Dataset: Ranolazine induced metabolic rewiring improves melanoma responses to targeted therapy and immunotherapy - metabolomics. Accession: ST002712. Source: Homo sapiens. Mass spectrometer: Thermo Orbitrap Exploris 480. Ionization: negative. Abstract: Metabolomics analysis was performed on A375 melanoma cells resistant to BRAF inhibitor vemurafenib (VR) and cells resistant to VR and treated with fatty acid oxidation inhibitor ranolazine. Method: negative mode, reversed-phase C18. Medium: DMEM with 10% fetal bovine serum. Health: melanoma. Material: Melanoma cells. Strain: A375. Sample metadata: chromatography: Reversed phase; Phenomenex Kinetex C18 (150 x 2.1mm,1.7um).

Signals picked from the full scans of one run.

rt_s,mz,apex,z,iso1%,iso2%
214,820.187,1.0e5,-,-,-
214,214.859,1.0e5,-,-,-
214,153.869,9.8e4,-,-,-
214,822.186,5.9e4,-,-,-
214,337.236,5.2e4,-,-,-
214,313.079,7.2e4,-,-,-
215,797.164,5.4e4,-,-,-
215,107.923,5.5e4,-,-,-
216,407.293,1.7e5,1,22,51
216,477.372,2.2e5,-,-,-
216,431.338,1.9e5,-,-,-
216,87.009,4.1e5,-,-,-
216,92.928,2.9e5,-,-,-
216,217.854,1.7e5,-,-,-
216,201.906,1.1e5,-,-,-
217,106.041,3.1e5,-,-,-
217,137.892,1.8e5,-,-,-
217,99.926,1.4e5,-,-,-
217,669.299,1.0e5,-,-,-
217,216.854,7.4e5,-,-,-
217,201.957,1.1e5,-,-,-
217,479.368,8.6e4,-,-,-
217,478.375,6.5e4,-,-,-
217,155.866,6.4e4,-,-,-
217,276.058,6.0e4,-,-,-
217,259.013,6.0e4,-,-,-
217,432.341,5.7e4,-,-,-
217,135.895,5.8e5,-,-,-
217,159.939,4.6e5,-,-,-
217,118.933,3.2e5,-,-,-
217,132.900,2.4e5,-,-,-
217,501.416,2.0e5,1,35,-
217,229.067,1.0e5,-,-,-
217,256.846,9.8e4,-,-,-
217,487.401,8.0e4,-,-,-
217,339.327,6.5e4,-,-,-
217,760.511,6.3e4,-,-,-
217,369.258,5.6e4,-,-,-
217,227.400,2.3e5,-,-,-
217,156.945,1.9e5,-,-,-
217,174.887,1.5e5,-,-,-
217,670.300,8.3e4,-,-,-
217,138.020,6.5e4,-,-,-
218,87.009,3.5e5,-,-,-
218,106.041,1.7e5,-,-,-
219,116.931,2.8e5,-,-,-
219,641.573,2.0e5,1,39,-
219,523.350,1.6e5,1,41,-
219,347.094,6.6e4,-,-,-
219,525.201,5.4e4,-,-,-
219,805.477,5.3e4,-,-,-
219,445.372,4.6e5,1,26,-
219,567.536,4.4e5,-,-,-
219,159.939,4.2e5,-,-,-
219,319.241,4.0e5,1,17,35
219,757.657,2.9e5,1,68,16
219,329.270,2.7e5,1,18,-
219,589.518,2.4e5,1,48,-
219,351.252,2.4e5,1,20,-
219,589.469,1.5e5,1,45,-
219,423.182,9.8e4,-,-,-
219,70.816,8.7e4,-,-,-
219,138.890,8.6e4,-,-,-
219,68.174,8.1e4,-,-,-
219,774.538,7.1e4,-,-,-
219,383.190,6.4e4,-,-,-
219,848.446,5.6e4,-,-,-
219,65.015,4.5e5,-,-,-
219,157.052,4.4e5,-,-,-
219,171.067,2.6e5,-,-,-
219,227.401,2.2e5,-,-,-
219,68.014,1.1e5,-,-,-
219,368.242,6.7e4,-,-,-
219,96.009,5.9e4,-,-,-
219,817.623,5.8e4,1,45,-
219,99.020,5.5e4,-,-,-
220,345.282,5.5e4,-,-,-
220,341.223,3.3e5,1,16,33
220,568.539,1.4e5,-,-,-
220,847.443,1.0e5,-,-,-
220,344.175,5.7e4,-,-,-
220,112.986,4.6e5,-,-,-
220,256.997,1.3e5,-,-,-
220,158.871,6.2e4,-,-,-
220,117.933,5.6e4,-,-,-
221,160.943,5.4e4,-,-,-
221,879.636,1.3e5,-,-,-
221,715.305,5.8e4,-,-,-
221,87.009,4.9e5,-,-,-
222,713.300,3.5e5,1,57,-
222,309.280,3.2e5,1,23,-
222,880.639,7.4e4,-,-,-
222,112.986,4.1e5,-,-,-
222,171.067,1.8e5,-,-,-
222,155.036,1.6e5,-,-,-
222,169.052,1.0e5,-,-,-
222,156.031,9.4e4,-,-,-
222,658.360,1.6e5,1,38,-
223,277.051,3.4e5,-,-,-
223,513.355,7.4e4,-,-,-
